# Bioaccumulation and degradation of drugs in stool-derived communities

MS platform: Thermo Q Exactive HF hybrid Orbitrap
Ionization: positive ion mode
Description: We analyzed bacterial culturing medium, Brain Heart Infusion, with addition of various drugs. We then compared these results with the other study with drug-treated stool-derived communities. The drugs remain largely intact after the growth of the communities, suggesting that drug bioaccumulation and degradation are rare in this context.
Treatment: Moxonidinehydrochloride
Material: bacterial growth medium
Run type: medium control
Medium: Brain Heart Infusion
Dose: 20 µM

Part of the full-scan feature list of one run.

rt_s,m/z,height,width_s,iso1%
182,402.283,7.8e5,2,-
182,273.174,7.8e5,3,-
182,309.695,6.7e5,2,-
182,319.173,5.9e5,2,-
182,233.125,5.6e5,5,-
182,258.679,5.3e5,3,-
182,366.213,5.1e5,2,-
182,287.681,5.0e5,4,-
182,298.685,4.4e5,3,-
182,238.155,3.9e5,2,-
182,278.682,3.4e5,2,-
183,404.214,3.8e6,2,14
183,517.335,2.9e6,2,25
183,518.265,2.2e6,2,59
183,362.204,2.0e6,2,-
183,118.065,1.5e6,3,-
183,363.188,1.4e6,2,-
183,380.203,1.1e6,3,17
183,237.164,1.0e6,4,25
183,213.208,9.3e5,4,-
183,252.163,8.0e5,3,28
183,432.220,7.8e5,2,-
183,391.194,7.0e5,2,-
183,252.169,5.9e5,3,-
183,623.216,5.5e5,2,-
183,272.682,5.0e5,4,-
183,251.670,4.3e5,5,-
183,294.676,3.7e5,4,-
183,146.165,2.3e6,3,9
183,390.198,1.2e6,2,-
183,391.182,6.3e5,3,-
183,238.166,6.1e5,3,22
183,410.214,5.8e5,3,-
183,551.195,4.9e5,2,-
183,265.674,4.5e5,4,-
183,476.711,4.2e5,2,-
184,349.172,1.9e6,2,13
184,266.166,1.3e6,4,30
184,173.134,8.3e5,3,-
184,377.167,5.6e5,3,-
184,401.895,5.0e5,3,73
184,401.263,4.4e5,3,47
184,518.247,4.2e5,1,-
184,388.713,3.6e5,3,-
184,515.264,3.5e5,3,-
184,308.159,3.4e5,2,-
184,491.788,1.7e6,3,51
184,259.627,1.3e6,3,18
184,200.637,5.8e5,3,-
184,257.671,3.6e5,2,-
184,328.194,6.4e5,3,69
184,300.198,5.1e5,3,-
184,587.310,5.1e5,2,-
184,156.593,4.7e5,3,-
184,243.151,3.3e5,2,-
185,151.035,1.3e6,3,10
185,420.715,6.2e5,3,-
185,178.071,4.3e5,3,-
185,484.781,3.7e5,3,44
185,373.178,3.5e5,3,-
185,301.685,3.2e5,5,-
185,142.590,5.9e5,3,-
186,352.118,9.1e5,2,-
186,187.629,7.6e5,3,-
186,380.217,7.0e5,3,49
186,173.626,4.7e5,3,22
186,201.632,4.1e5,3,25
186,261.037,3.9e5,3,-
186,166.114,1.5e6,3,10
186,152.111,9.6e5,3,13
186,346.245,7.1e5,3,16
186,312.178,5.2e5,5,-
186,202.635,4.5e5,3,-
186,477.773,4.5e5,3,35
186,216.632,3.8e5,3,-
186,374.251,3.4e5,3,-
187,275.208,4.0e6,3,12
187,303.214,2.6e6,3,12
187,376.256,4.1e5,3,-
187,143.597,3.5e5,3,-
187,230.143,3.3e5,3,-
187,266.658,1.4e6,3,20
187,118.065,1.3e6,3,-
187,412.231,4.8e5,3,-
187,362.240,3.7e5,3,-
187,216.140,3.4e5,3,-
187,332.230,3.2e5,4,-
187,532.309,5.2e5,3,25
188,357.693,7.0e5,5,40
189,118.065,1.7e6,2,-
189,380.235,7.0e5,3,39
189,426.223,2.0e6,3,43
189,284.484,5.5e5,4,55
190,322.175,5.3e5,6,31
190,308.218,4.2e5,8,-
191,260.805,4.7e5,5,38
191,390.704,1.7e6,4,44
192,86.097,4.3e6,13,-
192,214.101,3.2e5,8,-
195,118.065,2.1e6,7,-
195,81.017,9.8e5,12,-
195,129.139,4.1e5,15,-
195,214.101,3.8e5,5,-
197,90.055,3.6e6,14,-
198,74.097,1.5e6,4,-
198,81.017,1.2e6,3,-
198,125.986,9.7e5,14,-
198,72.081,1.8e6,4,-
198,79.023,4.6e5,2,-
198,167.013,8.2e5,14,-
199,118.065,2.1e6,4,-
199,214.101,3.9e5,5,-
200,60.045,1.5e6,10,-
200,123.055,6.5e5,18,-
200,159.969,7.0e5,29,-
201,118.065,2.4e6,2,-
201,113.964,5.5e5,31,-
202,95.049,6.9e5,21,-
202,74.061,4.4e5,26,-
203,72.081,1.8e6,2,-
203,242.983,5.7e5,22,-
203,81.017,1.2e6,4,-
203,214.102,4.7e5,10,-
203,214.100,3.8e5,15,-
204,118.065,2.4e6,4,-
204,61.040,1.2e6,14,-
204,79.023,5.2e5,2,-
205,114.092,1.4e6,30,-
205,60.045,1.4e6,6,-
205,72.081,1.7e6,3,-
205,89.060,5.4e5,26,-
206,215.016,3.3e5,19,-
207,118.065,2.3e6,4,-
207,86.060,9.1e5,14,-
208,72.081,1.9e6,4,-
210,60.045,1.6e6,4,-
210,90.055,3.1e6,2,-
210,118.065,2.1e6,3,-
210,107.071,1.1e6,29,-
212,72.081,1.8e6,4,-
214,118.065,2.0e6,3,-
214,61.040,1.2e6,3,-
215,60.045,1.4e6,2,-
215,88.112,6.3e5,6,-
215,72.081,1.5e6,3,-
216,118.065,2.1e6,3,-
216,60.045,1.7e6,2,-
216,61.040,1.3e6,5,-
216,89.060,6.5e5,14,-
216,84.081,5.8e5,2,-
217,72.081,1.6e6,8,-
217,102.128,9.9e5,19,-
218,107.071,9.3e5,2,-
218,537.536,4.7e5,7,39
219,60.045,1.9e6,2,-
219,196.166,3.2e5,3,19
221,90.055,2.6e6,2,-
221,107.071,9.7e5,3,-
222,118.065,1.9e6,5,-
225,84.081,8.4e5,9,-
226,60.045,2.2e6,2,-
226,102.128,1.2e6,9,-
227,84.081,8.7e5,2,-
